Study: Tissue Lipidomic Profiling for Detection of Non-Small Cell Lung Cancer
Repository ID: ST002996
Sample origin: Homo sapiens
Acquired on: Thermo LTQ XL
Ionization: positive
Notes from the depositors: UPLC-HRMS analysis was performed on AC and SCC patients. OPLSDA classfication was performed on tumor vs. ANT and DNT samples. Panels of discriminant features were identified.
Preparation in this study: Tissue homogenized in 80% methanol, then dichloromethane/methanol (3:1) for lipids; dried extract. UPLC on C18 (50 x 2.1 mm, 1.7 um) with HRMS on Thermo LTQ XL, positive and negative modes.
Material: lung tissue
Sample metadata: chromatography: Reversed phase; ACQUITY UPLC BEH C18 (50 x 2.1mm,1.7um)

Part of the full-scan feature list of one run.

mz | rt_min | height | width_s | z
732.545 | 9.77 | 1.3e7 | 22 | 1
566.543 | 9.79 | 3.0e7 | 18 | 1
548.533 | 9.79 | 2.3e7 | 16 | 1
787.648 | 9.81 | 1.1e7 | 17 | -
762.590 | 9.89 | 4.2e8 | 18 | 1
755.567 | 9.94 | 1.5e7 | 70 | 1
759.627 | 10.00 | 1.7e8 | 42 | 1
792.617 | 10.00 | 5.4e6 | 20 | -
729.552 | 10.04 | 1.8e7 | 49 | -
788.606 | 10.08 | 6.7e8 | 45 | 1
791.614 | 10.14 | 1.9e7 | 41 | -
184.071 | 10.19 | 2.6e7 | 57 | -
797.578 | 10.19 | 1.4e7 | 29 | -
798.626 | 10.25 | 8.9e6 | 32 | -
796.574 | 10.27 | 2.4e7 | 42 | -
787.651 | 10.27 | 1.4e7 | 59 | -
811.658 | 10.35 | 3.2e8 | 53 | 1
785.643 | 10.37 | 9.2e7 | 46 | -
778.564 | 10.41 | 1.8e7 | 29 | -
814.667 | 10.41 | 1.1e7 | 37 | -
786.646 | 10.42 | 4.5e7 | 44 | -
124.998 | 10.42 | 5.3e6 | 34 | -
814.621 | 10.46 | 4.3e7 | 48 | 1
759.564 | 10.46 | 5.8e6 | 56 | -
746.596 | 10.48 | 2.2e7 | 72 | -
730.563 | 10.48 | 8.5e6 | 28 | 1
822.626 | 10.50 | 6.9e6 | 26 | -
721.584 | 10.52 | 8.7e6 | 27 | -
796.611 | 10.54 | 8.7e6 | 22 | -
102.091 | 10.56 | 5.5e6 | 44 | -
121.121 | 10.60 | 1.5e7 | 78 | -
744.544 | 10.60 | 1.2e7 | 42 | -
747.599 | 10.60 | 1.1e7 | 76 | -
837.673 | 10.64 | 1.1e7 | 31 | 1
792.555 | 10.70 | 5.8e6 | 70 | -
644.590 | 10.70 | 5.7e6 | 31 | -
760.576 | 10.73 | 4.6e7 | 120 | 1
840.636 | 10.73 | 8.4e6 | 17 | 1
766.564 | 10.75 | 8.2e6 | 55 | -
777.610 | 10.75 | 7.1e6 | 33 | -
716.550 | 10.77 | 1.4e7 | 31 | 1
720.545 | 10.77 | 8.2e6 | 21 | 1
810.591 | 10.79 | 1.6e7 | 106 | -
734.561 | 10.81 | 5.1e7 | 126 | -
776.606 | 10.81 | 1.4e7 | 26 | -
605.542 | 10.83 | 1.8e7 | 29 | -
568.560 | 10.83 | 5.4e6 | 14 | -
756.625 | 10.85 | 1.2e7 | 20 | 1
731.597 | 10.89 | 6.4e6 | 50 | 1
746.560 | 10.91 | 3.7e8 | 28 | 1
824.642 | 10.91 | 1.9e7 | 17 | 1
606.546 | 10.91 | 8.9e6 | 12 | 1
811.595 | 10.93 | 9.0e6 | 118 | -
788.664 | 10.93 | 6.2e6 | 19 | -
808.655 | 10.97 | 1.3e7 | 23 | 1
761.643 | 10.99 | 3.3e7 | 24 | -
802.667 | 11.01 | 6.0e6 | 20 | -
762.645 | 11.05 | 1.5e7 | 23 | 1
772.575 | 11.05 | 1.2e7 | 55 | 1
845.599 | 11.06 | 9.2e6 | 28 | 1
813.673 | 11.10 | 6.3e7 | 34 | 1
735.564 | 11.10 | 2.2e7 | 119 | -
799.659 | 11.12 | 1.5e8 | 43 | 1
818.581 | 11.12 | 2.1e7 | 36 | -
844.595 | 11.12 | 1.9e7 | 33 | -
773.614 | 11.14 | 7.0e6 | 22 | -
815.681 | 11.16 | 1.1e7 | 28 | -
819.584 | 11.22 | 1.1e7 | 31 | -
772.612 | 11.24 | 2.0e7 | 26 | -
780.581 | 11.30 | 8.1e7 | 33 | 1
831.685 | 11.30 | 6.4e7 | 35 | 1
773.644 | 11.30 | 6.1e7 | 33 | 1
802.622 | 11.36 | 1.3e7 | 33 | 1
736.567 | 11.41 | 7.5e6 | 69 | -
866.653 | 11.41 | 5.7e6 | 34 | -
103.111 | 11.41 | 5.2e6 | 18 | -
759.213 | 11.43 | 1.8e7 | 24 | -
825.677 | 11.43 | 1.4e7 | 26 | 1
805.669 | 11.43 | 9.2e6 | 28 | -
762.210 | 11.43 | 5.3e6 | 14 | -
758.212 | 11.49 | 2.7e7 | 24 | -
760.211 | 11.49 | 1.4e7 | 24 | 1
749.616 | 11.51 | 5.4e7 | 37 | 1
806.673 | 11.55 | 5.4e6 | 15 | -
851.661 | 11.59 | 1.2e7 | 37 | 1
748.613 | 11.63 | 1.1e8 | 33 | -
663.567 | 11.69 | 4.5e7 | 27 | -
850.658 | 11.69 | 2.3e7 | 34 | -
829.669 | 11.69 | 1.7e7 | 39 | 1
341.301 | 11.69 | 1.2e7 | 21 | 1
667.519 | 11.69 | 1.1e7 | 33 | -
824.643 | 11.73 | 2.7e7 | 32 | 1
774.625 | 11.75 | 4.9e7 | 34 | 1
662.564 | 11.77 | 9.8e7 | 25 | -
664.571 | 11.77 | 1.0e7 | 30 | -
782.596 | 11.81 | 2.1e7 | 37 | 1
688.579 | 11.81 | 7.4e6 | 27 | 1
668.523 | 11.83 | 8.1e6 | 17 | -
876.674 | 11.85 | 2.8e7 | 26 | 1
645.538 | 11.85 | 8.7e6 | 27 | -
338.338 | 11.87 | 1.8e7 | 53 | -
612.549 | 11.87 | 7.7e6 | 6 | -
807.601 | 11.97 | 9.5e6 | 20 | -
803.656 | 12.01 | 5.4e6 | 32 | -
827.662 | 12.05 | 8.9e6 | 27 | -
806.597 | 12.07 | 1.6e7 | 27 | -
704.551 | 12.11 | 1.3e7 | 30 | 1
1134.776 | 12.13 | 6.9e6 | 24 | 1
826.657 | 12.18 | 1.6e7 | 25 | -
730.567 | 12.26 | 1.1e8 | 25 | 1
384.343 | 12.28 | 7.1e6 | 9 | -
800.643 | 12.30 | 1.4e7 | 20 | 1
756.581 | 12.32 | 8.9e6 | 26 | -
852.674 | 12.34 | 1.2e7 | 11 | 1
638.565 | 12.36 | 1.4e7 | 15 | 1
835.656 | 12.42 | 9.0e6 | 13 | -
817.685 | 12.50 | 6.7e6 | 26 | -
813.674 | 12.62 | 1.2e9 | 60 | 1
813.594 | 12.68 | 6.6e6 | 14 | -
972.721 | 12.71 | 9.5e6 | 22 | -
790.622 | 12.77 | 1.5e7 | 34 | 1
788.662 | 12.87 | 2.3e8 | 43 | -
595.578 | 12.89 | 5.4e6 | 39 | -
840.692 | 12.97 | 1.5e7 | 38 | -
816.637 | 12.97 | 8.0e6 | 57 | -
594.575 | 12.98 | 1.0e7 | 38 | -
647.608 | 13.00 | 1.8e7 | 37 | -
835.655 | 13.00 | 5.9e6 | 19 | -
787.658 | 13.04 | 4.4e8 | 43 | -
647.450 | 13.04 | 1.5e7 | 27 | -
629.598 | 13.04 | 1.0e7 | 36 | -
646.605 | 13.06 | 3.6e7 | 38 | -
839.689 | 13.06 | 2.7e7 | 39 | -
621.593 | 13.06 | 6.0e6 | 29 | -
576.564 | 13.12 | 6.3e6 | 45 | -
620.590 | 13.16 | 1.4e7 | 25 | -
648.454 | 13.22 | 6.3e6 | 30 | -
602.580 | 13.24 | 9.4e6 | 17 | 1
628.594 | 13.27 | 2.3e7 | 34 | -
124.998 | 13.27 | 6.8e6 | 98 | -
810.671 | 13.35 | 9.3e7 | 10 | 1
760.575 | 13.35 | 1.4e7 | 27 | -
734.559 | 13.35 | 1.2e7 | 38 | -
782.594 | 13.35 | 7.0e6 | 17 | 1
748.611 | 13.35 | 6.3e6 | 14 | -
799.658 | 13.35 | 5.6e6 | 34 | -
792.660 | 13.37 | 2.2e7 | 9 | 1
800.605 | 13.37 | 8.7e6 | 14 | 1
630.609 | 13.39 | 9.2e6 | 9 | 1
815.687 | 13.41 | 2.8e8 | 13 | 1
784.655 | 13.41 | 6.5e7 | 9 | 1
774.590 | 13.41 | 1.4e7 | 14 | 1
766.645 | 13.43 | 1.9e7 | 8 | 1
786.590 | 13.43 | 1.6e7 | 28 | 1
872.626 | 13.43 | 1.2e7 | 23 | -
761.578 | 13.43 | 7.1e6 | 23 | -
876.672 | 13.45 | 7.5e6 | 8 | -
604.594 | 13.45 | 5.4e6 | 8 | -
789.672 | 13.47 | 1.0e8 | 12 | 1
827.689 | 13.47 | 8.9e7 | 15 | 1
846.610 | 13.49 | 3.1e7 | 18 | 1
873.628 | 13.49 | 6.7e6 | 22 | -
635.608 | 13.50 | 9.6e6 | 13 | -
617.598 | 13.50 | 7.1e6 | 15 | -
801.674 | 13.52 | 4.4e8 | 12 | 1
608.590 | 13.52 | 7.9e6 | 7 | -
666.631 | 13.52 | 6.4e6 | 13 | -
833.699 | 13.54 | 3.4e7 | 8 | 1
878.688 | 13.56 | 5.4e7 | 10 | 1
832.229 | 13.56 | 2.6e7 | 7 | 1
776.642 | 13.58 | 1.9e7 | 8 | 1
634.605 | 13.58 | 1.7e7 | 16 | -
616.594 | 13.58 | 1.2e7 | 14 | -
904.703 | 13.58 | 6.6e6 | 18 | 1
852.673 | 13.60 | 2.8e7 | 8 | 1
834.626 | 13.62 | 1.4e7 | 9 | 1
808.611 | 13.64 | 1.2e7 | 8 | 1
746.595 | 13.64 | 5.3e6 | 30 | -
854.688 | 13.66 | 3.7e7 | 8 | 1
758.595 | 13.66 | 2.1e7 | 9 | 1
831.683 | 13.66 | 1.7e7 | 14 | 1
790.549 | 13.66 | 1.5e7 | 36 | -
640.579 | 13.66 | 9.6e6 | 7 | -
759.628 | 13.66 | 5.9e6 | 23 | -
785.613 | 13.66 | 5.6e6 | 10 | -
788.607 | 13.68 | 2.9e7 | 29 | 1
762.589 | 13.68 | 1.2e7 | 21 | 1
1136.788 | 13.68 | 1.1e7 | 8 | 1
752.548 | 13.68 | 9.0e6 | 29 | -
830.703 | 13.68 | 5.8e6 | 5 | -
798.671 | 13.70 | 2.7e7 | 7 | 1
828.672 | 13.70 | 1.5e7 | 5 | 1
606.610 | 13.70 | 6.0e6 | 5 | -
780.661 | 13.70 | 5.5e6 | 6 | 1
844.667 | 13.72 | 1.2e7 | 6 | 1
784.611 | 13.72 | 1.0e7 | 13 | -
841.703 | 13.74 | 1.3e8 | 6 | 1
870.682 | 13.74 | 8.7e6 | 7 | -
810.625 | 13.74 | 8.6e6 | 8 | -
812.660 | 13.74 | 5.9e6 | 14 | -
